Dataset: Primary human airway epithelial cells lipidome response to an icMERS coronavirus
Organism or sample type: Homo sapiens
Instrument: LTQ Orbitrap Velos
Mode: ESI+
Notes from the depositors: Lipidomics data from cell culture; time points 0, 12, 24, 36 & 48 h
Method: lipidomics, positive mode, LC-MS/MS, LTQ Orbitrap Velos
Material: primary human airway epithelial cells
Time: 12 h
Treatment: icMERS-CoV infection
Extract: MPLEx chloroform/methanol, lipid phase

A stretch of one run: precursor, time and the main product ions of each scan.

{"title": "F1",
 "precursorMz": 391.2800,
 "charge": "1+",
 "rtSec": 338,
 "mzs": [382.3625, 374.3297, 373.3342, 359.2393, 356.1753, 355.2355, 349.0969, 333.1935, 332.1866, 331.1565, 328.2720, 327.3555, 314.3799, 313.3120, 292.2626, 279.2267, 261.1998, 257.1078, 177.1483, 167.0876, 148.9874, 113.0726],
 "intensities": [18, 13, 56, 3, 5, 6, 3, 6, 3, 4, 6, 5, 5, 4, 15, 100, 20, 4, 4, 16, 86, 40]}

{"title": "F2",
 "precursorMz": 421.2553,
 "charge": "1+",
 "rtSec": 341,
 "mzs": [412.7393, 404.2710, 403.2150, 389.1515, 386.2424, 385.2209, 379.1125, 377.1234, 376.2843, 375.3600, 370.3195, 363.2147, 361.2782, 360.6615, 359.3992, 358.3834, 357.3074, 346.3949, 345.1322, 333.2081, 327.2597, 321.3073, 319.2541, 303.1533, 251.0950, 155.0580, 126.0841, 117.0891],
 "intensities": [57, 27, 100, 5, 7, 8, 6, 8, 5, 8, 4, 21, 17, 6, 4, 9, 5, 6, 4, 10, 4, 5, 7, 6, 8, 9, 4, 4]}

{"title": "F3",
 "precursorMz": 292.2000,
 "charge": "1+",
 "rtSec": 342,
 "mzs": [292.1970, 275.1034, 274.1890, 264.1895, 257.1392, 250.1886, 248.1213, 247.1650, 241.1679, 235.1354, 234.1996, 233.1371, 229.1412, 220.0922, 209.1052, 204.0211, 198.2327, 192.0862, 190.1049, 172.1108, 169.1225, 152.9891, 149.0665, 143.1234, 137.0922, 131.0580, 123.1562, 113.0744],
 "intensities": [100, 22, 34, 3, 6, 3, 2, 4, 2, 2, 8, 4, 3, 2, 21, 4, 1, 2, 2, 3, 2, 1, 2, 3, 1, 5, 1, 2]}

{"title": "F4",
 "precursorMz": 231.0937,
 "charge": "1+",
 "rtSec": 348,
 "mzs": [216.1522, 214.1198, 213.1129, 212.2576, 203.2153, 199.1410, 189.1813, 187.1459, 185.1504, 175.1581, 173.2098, 172.0944, 171.0845, 159.1176, 157.1223, 142.0684, 139.1255, 133.0164, 131.0625, 102.9861],
 "intensities": [4, 42, 100, 9, 37, 7, 41, 16, 17, 11, 16, 4, 16, 7, 15, 5, 18, 3, 4, 3]}

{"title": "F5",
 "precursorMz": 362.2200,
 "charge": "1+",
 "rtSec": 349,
 "mzs": [345.1561, 344.2257, 327.2335, 326.2536, 303.3187, 302.2697, 299.1115, 285.1709, 232.2172, 227.1480, 215.1337, 181.1006, 157.1269, 132.0622, 123.0119, 115.0578, 113.0671, 111.0675, 101.0456, 99.0499, 97.1233],
 "intensities": [100, 26, 11, 6, 4, 8, 4, 5, 6, 3, 4, 4, 11, 3, 6, 4, 11, 4, 7, 15, 7]}

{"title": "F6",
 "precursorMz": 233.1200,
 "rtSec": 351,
 "mzs": [215.9899, 215.1408, 205.1470, 191.2224, 187.2046, 123.1375, 111.0678],
 "intensities": [5, 100, 14, 3, 17, 4, 4]}

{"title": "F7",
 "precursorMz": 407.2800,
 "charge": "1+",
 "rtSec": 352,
 "mzs": [398.2182, 391.3459, 390.1611, 389.2581, 379.4600, 371.2920, 366.2219, 365.3013, 363.2687, 351.1685, 349.2409, 347.2258, 345.3985, 343.2734, 334.2613, 333.2781, 331.2451, 322.3872, 320.3041, 306.1474, 305.2034, 304.1951, 293.2564, 292.2773, 291.1965, 265.1710, 251.2116, 231.1638],
 "intensities": [3, 5, 29, 100, 6, 14, 4, 8, 12, 3, 17, 25, 4, 5, 6, 5, 8, 3, 7, 4, 61, 25, 5, 5, 12, 3, 6, 3]}

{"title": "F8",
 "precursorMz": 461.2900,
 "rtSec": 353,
 "mzs": [403.1313, 387.2339, 385.1196, 369.2237, 345.0880, 329.1942, 329.1569, 313.1986, 313.1627, 299.0826, 271.1131, 269.1740, 269.1363, 255.1567, 255.1207, 253.1408, 239.1253, 211.0945, 197.1146, 197.0775, 195.0991, 181.0841, 140.0806, 139.0738, 137.0567, 123.0414, 106.8957, 102.0919],
 "intensities": [84, 56, 64, 24, 70, 23, 39, 37, 41, 54, 36, 22, 49, 76, 100, 34, 38, 24, 40, 25, 62, 40, 28, 27, 47, 92, 23, 24]}

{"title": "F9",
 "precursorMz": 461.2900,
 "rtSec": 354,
 "mzs": [452.9845, 444.1534, 443.2539, 429.3034, 426.3740, 417.1655, 404.2207, 403.2469, 401.2840, 398.2683, 394.2726, 387.2765, 385.1486, 369.2496, 349.2351, 345.1770, 329.1604, 327.2419, 313.2750, 285.2659, 271.1502, 269.2143, 255.1877, 253.1858, 225.1755, 211.1324, 197.1142, 122.9962],
 "intensities": [10, 31, 100, 16, 9, 10, 11, 28, 23, 8, 10, 58, 37, 13, 9, 45, 32, 15, 13, 13, 13, 16, 43, 11, 9, 12, 12, 7]}

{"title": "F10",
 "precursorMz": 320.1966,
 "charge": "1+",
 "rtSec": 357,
 "mzs": [303.2599, 302.1495, 290.2202, 285.3183, 278.3080, 276.2785, 275.1891, 262.2021, 260.1610, 257.1314, 247.2568, 246.2344, 237.2321, 236.2890, 232.1250, 227.1429, 219.0653, 195.2216, 171.1887, 157.1414, 123.0862, 115.0939, 101.0889, 95.1104],
 "intensities": [44, 100, 3, 3, 3, 3, 6, 5, 8, 6, 4, 9, 34, 4, 4, 6, 6, 3, 3, 3, 4, 5, 5, 3]}

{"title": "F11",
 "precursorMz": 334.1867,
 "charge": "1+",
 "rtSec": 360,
 "mzs": [317.1245, 316.2528, 299.1877, 274.2256, 267.1228, 260.1584, 251.2169, 250.2399, 242.1679, 225.0702, 204.1421, 187.1144, 181.1326, 171.0641, 169.0697, 167.0943, 155.1523, 149.1730, 139.0596, 137.0900, 131.0122, 125.0493, 123.0899, 115.0179, 113.0662, 109.0576, 101.0583, 99.0761],
 "intensities": [73, 100, 22, 12, 20, 17, 16, 10, 9, 12, 9, 18, 11, 39, 36, 11, 23, 22, 12, 11, 14, 12, 14, 53, 19, 33, 42, 15]}

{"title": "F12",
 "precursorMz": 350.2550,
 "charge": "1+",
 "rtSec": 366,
 "mzs": [332.2225, 332.1870, 314.2114, 314.1733, 292.2022, 270.3390, 209.0770, 206.9812, 193.1018, 175.0385, 164.1064, 128.8496, 101.0602, 97.0645],
 "intensities": [71, 55, 25, 19, 100, 16, 15, 10, 14, 12, 24, 10, 17, 14]}

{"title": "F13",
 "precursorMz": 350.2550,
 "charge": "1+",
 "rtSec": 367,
 "mzs": [350.2530, 333.2596, 332.2574, 322.2897, 318.2758, 315.2162, 314.2299, 309.1055, 308.2288, 305.2541, 304.2474, 292.2127, 291.2346, 290.1829, 287.2182, 278.2599, 276.1754, 274.3087, 266.2586, 259.0898, 254.2615, 248.2358, 234.1892, 230.1473, 220.1520, 169.1541, 148.9419, 95.0741],
 "intensities": [23, 39, 100, 8, 5, 4, 10, 4, 7, 5, 8, 59, 4, 11, 5, 5, 5, 5, 6, 4, 4, 5, 5, 4, 4, 4, 4, 5]}

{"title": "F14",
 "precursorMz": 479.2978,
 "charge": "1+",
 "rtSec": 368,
 "mzs": [470.8170, 463.1390, 462.1674, 461.2943, 460.3592, 451.5134, 444.1836, 443.2175, 435.3013, 421.3505, 420.3775, 419.2505, 417.1588, 416.4792, 403.1708, 393.2072, 392.2829, 391.3130, 385.1983, 379.2317, 365.2398, 320.2460, 319.0224, 293.1805, 279.1488, 271.2264, 251.2103, 195.0940],
 "intensities": [41, 6, 51, 100, 11, 7, 6, 17, 8, 47, 9, 34, 10, 9, 27, 6, 80, 20, 16, 8, 8, 6, 10, 7, 5, 7, 6, 6]}

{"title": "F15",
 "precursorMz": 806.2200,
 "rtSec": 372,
 "mzs": [789.4165, 788.5179, 772.4807, 771.3104, 750.3816, 719.5983, 701.6111, 621.6312, 578.2185, 572.5682, 385.3263],
 "intensities": [62, 20, 3, 100, 4, 12, 8, 6, 3, 3, 3]}

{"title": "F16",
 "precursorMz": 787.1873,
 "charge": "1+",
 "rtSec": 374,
 "mzs": [777.8290, 776.7618, 769.3239, 755.3937, 751.6108, 743.2107, 741.4833, 729.4669, 724.0526, 713.5364, 699.5461, 693.3997, 689.7063, 688.5940, 657.4489, 646.4669, 638.5800, 633.7015, 615.7171, 613.2935, 602.6838, 601.6591, 585.4817, 459.4105, 439.2261, 419.1535, 342.2851, 184.0262],
 "intensities": [16, 9, 100, 17, 28, 12, 10, 10, 10, 17, 11, 13, 9, 25, 8, 9, 10, 11, 9, 10, 51, 46, 9, 12, 16, 15, 10, 16]}

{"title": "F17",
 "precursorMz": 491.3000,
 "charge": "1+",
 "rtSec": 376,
 "mzs": [482.3997, 474.2942, 473.2810, 467.1975, 456.3228, 455.3522, 446.7130, 440.4851, 435.2154, 433.2397, 431.2573, 428.2286, 415.2570, 413.2726, 403.3785, 392.3603, 391.2812, 377.1572, 375.1577, 361.2718, 357.3098, 341.2115, 329.2097, 292.2523, 280.1777, 244.9586, 197.0386, 171.2002],
 "intensities": [25, 38, 100, 10, 26, 28, 11, 9, 9, 52, 26, 12, 12, 14, 17, 29, 18, 15, 9, 19, 14, 10, 15, 13, 10, 9, 9, 10]}

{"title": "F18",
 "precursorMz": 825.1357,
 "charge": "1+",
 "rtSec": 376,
 "mzs": [781.1069, 429.1179, 415.0340, 385.0921, 237.0759, 193.0495, 149.0234],
 "intensities": [4, 18, 5, 100, 8, 26, 4]}

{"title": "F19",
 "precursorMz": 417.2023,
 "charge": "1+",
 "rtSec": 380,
 "mzs": [401.1958, 400.3331, 399.3299, 398.4878, 382.3604, 381.4625, 376.2772, 369.7658, 359.3299, 357.1285, 354.3524, 329.1970, 325.2985, 311.2337, 281.2670, 269.2467, 265.3036, 235.2095, 227.1327, 212.1869, 195.1969, 193.1838, 177.1901, 155.1253, 143.0713, 137.0496, 123.1485, 114.0119],
 "intensities": [8, 23, 100, 24, 11, 23, 8, 13, 10, 24, 10, 22, 7, 10, 16, 6, 23, 7, 9, 6, 10, 7, 15, 7, 7, 8, 10, 6]}

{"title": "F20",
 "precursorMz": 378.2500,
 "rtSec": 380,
 "mzs": [360.2279, 332.2323, 292.2020],
 "intensities": [100, 6, 46]}

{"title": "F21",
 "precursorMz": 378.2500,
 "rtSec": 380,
 "mzs": [361.1795, 360.2194, 292.2209, 248.2888, 156.9473, 99.0461],
 "intensities": [32, 80, 100, 4, 3, 3]}

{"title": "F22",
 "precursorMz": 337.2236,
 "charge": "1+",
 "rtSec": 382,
 "mzs": [321.0950, 320.2064, 319.1776, 309.2735, 301.2971, 295.2457, 291.2648, 279.2155, 277.2358, 263.2295, 253.1628, 249.1974, 209.0443, 185.1446, 179.0886, 169.1468, 123.0722, 107.1175],
 "intensities": [3, 100, 66, 5, 5, 5, 5, 7, 8, 3, 5, 4, 3, 7, 4, 9, 4, 4]}

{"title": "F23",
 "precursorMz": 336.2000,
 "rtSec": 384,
 "mzs": [319.2174, 318.3267, 308.3703, 301.2823, 300.3267, 285.2057, 278.2112, 276.2279, 273.2684, 252.0388, 242.2917, 222.0427, 135.9877, 115.1513, 101.1057, 99.0750, 85.0305],
 "intensities": [22, 100, 9, 13, 5, 4, 5, 9, 7, 36, 3, 5, 6, 6, 4, 4, 4]}

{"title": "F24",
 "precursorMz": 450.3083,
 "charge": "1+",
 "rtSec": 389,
 "mzs": [433.3863, 432.1743, 415.3020, 392.3169, 391.4074, 387.3905, 363.3741, 292.2621, 241.2513],
 "intensities": [11, 46, 5, 100, 11, 3, 7, 5, 3]}

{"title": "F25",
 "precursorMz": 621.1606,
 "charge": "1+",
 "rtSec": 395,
 "mzs": [603.4959, 577.2186, 193.0164],
 "intensities": [4, 100, 13]}

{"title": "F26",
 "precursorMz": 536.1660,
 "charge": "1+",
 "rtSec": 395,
 "mzs": [503.1089, 415.0367, 359.0287, 344.9765, 341.0177, 326.9661, 299.0620, 281.0513, 239.0950, 223.0636, 221.0845, 167.0555, 149.0450],
 "intensities": [3, 42, 15, 19, 8, 4, 100, 47, 6, 10, 9, 16, 42]}

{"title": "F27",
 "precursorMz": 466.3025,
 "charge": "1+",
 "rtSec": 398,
 "mzs": [458.0947, 449.2249, 448.2939, 431.2606, 430.3206, 423.3044, 421.1017, 420.3049, 419.3440, 408.3046, 407.1732, 406.2508, 403.4497, 393.3606, 392.2764, 390.4117, 381.2507, 379.3909, 377.2887, 374.0460, 365.3194, 364.3097, 360.3376, 319.3215, 247.2436, 181.1925, 162.0957, 113.1006],
 "intensities": [4, 100, 98, 14, 9, 6, 5, 7, 71, 67, 6, 13, 6, 12, 15, 6, 8, 5, 5, 4, 4, 9, 7, 5, 5, 5, 5, 5]}

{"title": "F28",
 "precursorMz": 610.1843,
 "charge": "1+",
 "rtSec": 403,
 "mzs": [418.9953, 415.0368, 400.9848, 355.0700, 344.9767, 299.0618, 285.0097, 281.0512, 239.0948, 225.0427, 221.0843, 167.0555, 149.0449],
 "intensities": [9, 12, 11, 100, 7, 26, 36, 13, 20, 3, 26, 7, 19]}

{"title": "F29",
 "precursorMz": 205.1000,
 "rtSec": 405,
 "mzs": [203.1071, 201.2563, 199.0417, 187.1462, 177.1451, 163.8714, 163.0646, 161.0413, 159.0837, 149.1032, 147.0657, 135.1088, 123.1374],
 "intensities": [4, 7, 3, 100, 35, 9, 78, 10, 6, 18, 22, 15, 10]}

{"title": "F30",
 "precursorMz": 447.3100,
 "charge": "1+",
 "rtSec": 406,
 "mzs": [431.1305, 430.1741, 429.2847, 415.2904, 412.2422, 411.4051, 405.3887, 403.0977, 401.3852, 391.2198, 389.3797, 387.1821, 384.3185, 371.2867, 359.2674, 343.0513, 333.2949, 329.1968, 327.1418, 313.2581, 312.0539, 307.2528, 289.1717, 285.1873, 269.1961, 255.2586, 181.1078, 141.1841],
 "intensities": [100, 34, 38, 5, 4, 7, 7, 4, 6, 5, 38, 16, 6, 4, 6, 5, 12, 4, 6, 6, 3, 5, 26, 3, 4, 4, 6, 13]}

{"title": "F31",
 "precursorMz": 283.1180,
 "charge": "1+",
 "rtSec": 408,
 "mzs": [265.9975, 265.1322, 247.1599, 239.1879, 237.1467, 147.0317, 129.0105, 119.0347, 111.0121],
 "intensities": [4, 100, 5, 12, 5, 5, 3, 16, 4]}

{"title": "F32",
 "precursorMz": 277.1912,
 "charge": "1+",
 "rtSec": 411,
 "mzs": [260.1282, 259.2336, 249.1808, 241.2560, 235.2452, 233.1583, 231.2302, 221.1360, 219.1077, 217.1407, 205.8680, 205.1162, 203.0855, 201.1586, 181.1946, 177.1485, 167.1550, 155.0249, 149.1256, 146.1204, 123.1170],
 "intensities": [12, 100, 7, 7, 7, 8, 8, 9, 12, 14, 3, 10, 19, 4, 7, 6, 3, 3, 8, 10, 5]}

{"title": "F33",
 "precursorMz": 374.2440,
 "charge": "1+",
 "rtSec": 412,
 "mzs": [358.2227, 357.1963, 356.2422, 346.2533, 339.2573, 338.2027, 332.4110, 331.1343, 329.2846, 328.2774, 316.2087, 311.3239, 300.2645, 298.1976, 297.3002, 295.2789, 291.1612, 290.2472, 272.1497, 269.2293, 255.0689, 207.1706, 187.1849, 173.0643, 171.1416, 169.0079, 163.1865, 123.1343],
 "intensities": [8, 100, 78, 6, 21, 8, 5, 6, 19, 6, 7, 5, 13, 5, 7, 6, 61, 11, 5, 12, 6, 11, 4, 5, 4, 10, 5, 5]}

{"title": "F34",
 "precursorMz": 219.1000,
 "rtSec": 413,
 "mzs": [201.1508, 200.1460, 191.1608, 178.0059, 177.0790, 175.1458, 173.1587, 163.0710, 161.1778, 159.1227, 149.0781, 145.1534, 140.9869, 135.0659],
 "intensities": [100, 3, 23, 15, 11, 15, 24, 7, 8, 6, 26, 3, 8, 5]}

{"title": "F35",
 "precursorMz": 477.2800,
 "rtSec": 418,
 "mzs": [468.0249, 460.2983, 459.4354, 458.6845, 447.2118, 445.4439, 442.2922, 441.2751, 433.2204, 429.2043, 419.2948, 418.3722, 417.3669, 415.2470, 403.2394, 401.2751, 399.3512, 390.3527, 389.3142, 365.3932, 363.4319, 341.2931, 329.1693, 313.2745, 269.1185, 219.1046, 123.0929, 102.0200],
 "intensities": [7, 100, 95, 25, 11, 9, 8, 19, 13, 8, 30, 7, 21, 14, 11, 14, 7, 7, 15, 12, 7, 7, 11, 8, 8, 8, 11, 18]}

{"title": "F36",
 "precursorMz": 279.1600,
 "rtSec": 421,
 "mzs": [262.2062, 261.2081, 251.2504, 247.2551, 243.2201, 233.2747, 221.2551, 205.0830, 203.1531, 201.1539, 181.1606, 177.2115, 163.0934, 157.0826, 149.0716, 141.1292, 137.1620, 109.1456],
 "intensities": [3, 100, 6, 4, 25, 12, 14, 76, 5, 3, 4, 4, 4, 5, 17, 4, 4, 4]}

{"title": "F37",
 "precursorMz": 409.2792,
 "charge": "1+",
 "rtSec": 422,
 "mzs": [392.3236, 391.2827, 333.2603, 293.2317, 292.2290],
 "intensities": [100, 15, 5, 17, 6]}

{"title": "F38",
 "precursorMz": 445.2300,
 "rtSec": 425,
 "mzs": [429.0869, 427.2857, 387.2711, 385.2347, 341.1326, 296.2226, 295.2870],
 "intensities": [100, 10, 3, 3, 4, 4, 13]}

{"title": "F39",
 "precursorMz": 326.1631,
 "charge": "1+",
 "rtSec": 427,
 "mzs": [309.2827, 308.3221, 298.2658, 297.2679, 296.3250, 292.2932, 291.2903, 290.2778, 285.1763, 281.3357, 280.3488, 279.0949, 270.0180, 268.1310, 267.2458, 266.1875, 264.7475, 252.2115, 251.2607, 243.1339, 227.2756, 223.1182, 219.2378, 214.1078, 207.2334, 204.1021, 196.0748, 183.1419],
 "intensities": [42, 100, 21, 4, 3, 4, 5, 6, 4, 11, 15, 4, 6, 9, 14, 6, 5, 4, 7, 34, 3, 79, 13, 4, 5, 9, 4, 9]}

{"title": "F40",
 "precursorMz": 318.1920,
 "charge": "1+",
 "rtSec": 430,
 "mzs": [301.1958, 300.1744, 282.3153, 260.2309, 113.1462, 97.0797],
 "intensities": [100, 17, 3, 8, 4, 3]}

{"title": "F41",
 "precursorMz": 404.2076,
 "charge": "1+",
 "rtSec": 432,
 "mzs": [387.2381, 386.2568, 369.3221, 359.3067, 358.3706, 344.2614, 341.3186],
 "intensities": [100, 24, 12, 9, 3, 14, 4]}

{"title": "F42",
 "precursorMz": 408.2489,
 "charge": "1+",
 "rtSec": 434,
 "mzs": [390.2895, 361.2825, 360.2948, 332.2707, 293.0078, 292.2143],
 "intensities": [5, 5, 15, 26, 6, 100]}

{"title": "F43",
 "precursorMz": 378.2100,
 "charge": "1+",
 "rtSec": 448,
 "mzs": [361.1910, 360.1894, 350.3525, 343.2425, 333.8973, 332.1821, 318.2015, 315.1873, 304.2325, 294.2552, 277.3026, 248.1532, 247.1917, 231.2445, 220.1299, 157.0085, 155.0627, 142.1494, 141.1249, 137.0750, 123.0773, 115.1067, 112.9995, 111.0577, 109.1293, 101.1027, 99.0662, 97.1339],
 "intensities": [48, 100, 6, 11, 10, 7, 8, 10, 5, 10, 8, 19, 5, 6, 5, 8, 5, 10, 7, 8, 9, 11, 20, 12, 5, 9, 14, 15]}

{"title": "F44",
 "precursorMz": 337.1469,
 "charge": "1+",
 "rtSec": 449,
 "mzs": [309.1280, 279.0934, 259.0755, 231.0804, 105.0336, 91.0543],
 "intensities": [5, 30, 28, 46, 12, 100]}

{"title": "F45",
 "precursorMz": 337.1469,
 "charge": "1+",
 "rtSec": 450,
 "mzs": [320.2447, 319.2304, 309.2323, 307.2950, 301.2961, 292.1786, 279.1254, 277.2409, 263.2587, 261.2716, 259.1617, 249.2290, 231.1766, 225.1839, 216.2260, 215.1898, 203.1940, 183.1863, 175.1799, 145.1633, 123.1353, 91.1196],
 "intensities": [8, 72, 7, 4, 7, 4, 100, 9, 4, 20, 24, 5, 13, 4, 10, 5, 15, 4, 4, 8, 4, 7]}

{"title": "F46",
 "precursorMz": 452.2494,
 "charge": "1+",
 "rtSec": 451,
 "mzs": [435.2773, 434.2382, 432.4378, 417.3273, 411.1841, 408.3767, 407.3001, 406.0764, 396.2504, 395.0521, 394.0396, 393.1568, 392.2554, 389.2648, 388.2874, 378.3349, 376.3081, 374.1873, 352.2242, 333.0635, 322.2366, 278.1012, 222.1899, 174.1586, 122.9848, 113.0854, 111.1492, 99.1108],
 "intensities": [59, 100, 6, 15, 14, 6, 5, 5, 23, 9, 22, 21, 13, 12, 25, 6, 14, 6, 6, 5, 14, 5, 7, 6, 16, 18, 7, 21]}

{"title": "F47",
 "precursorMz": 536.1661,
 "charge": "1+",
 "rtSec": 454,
 "mzs": [503.1079, 415.0367, 359.0288, 344.9765, 341.0179, 326.9659, 299.0619, 281.0513, 239.0949, 223.0637, 221.0844, 167.0555, 149.0450],
 "intensities": [3, 45, 15, 19, 6, 3, 100, 48, 6, 10, 10, 17, 47]}

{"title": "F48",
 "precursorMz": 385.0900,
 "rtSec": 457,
 "mzs": [368.3407, 367.2942, 366.2704, 353.3926, 349.3179, 341.3003, 339.3420, 326.1681, 325.2433, 311.2607, 297.1954, 265.1237, 255.2144, 249.1292, 239.1422, 231.1311, 197.1562, 129.1060, 123.1524, 119.1307],
 "intensities": [18, 100, 8, 5, 6, 6, 5, 5, 12, 3, 4, 19, 8, 79, 4, 10, 4, 5, 3, 7]}

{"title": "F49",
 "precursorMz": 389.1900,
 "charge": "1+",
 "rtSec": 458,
 "mzs": [333.1921, 315.1819, 304.2018, 283.1558, 271.1473, 243.1509, 215.0824, 107.0766, 106.0733, 105.0700],
 "intensities": [34, 9, 6, 5, 4, 15, 3, 11, 51, 100]}

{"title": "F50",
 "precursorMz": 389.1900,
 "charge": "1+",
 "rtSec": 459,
 "mzs": [372.2393, 371.2986, 370.4160, 361.2393, 334.1124, 333.2292, 285.1636, 283.1038, 282.1256, 281.2099, 271.1755, 267.1131, 266.1969, 265.1237, 264.1475, 263.0592, 243.1904, 234.1244, 233.1204, 144.9816, 129.0892, 128.0388, 126.9183, 119.1257, 109.0423, 107.0524, 106.0794, 105.0531],
 "intensities": [10, 29, 4, 6, 4, 72, 4, 56, 27, 9, 18, 6, 8, 18, 10, 4, 5, 4, 3, 3, 5, 9, 15, 6, 4, 15, 52, 100]}

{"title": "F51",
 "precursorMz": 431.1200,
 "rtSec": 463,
 "mzs": [431.1242, 405.1088, 404.1045, 387.0980, 386.0954, 385.0927, 361.0829, 360.0804, 343.0709, 195.0546, 194.0529, 193.0496],
 "intensities": [100, 1, 1, 11, 3, 1, 1, 1, 1, 1, 2, 2]}
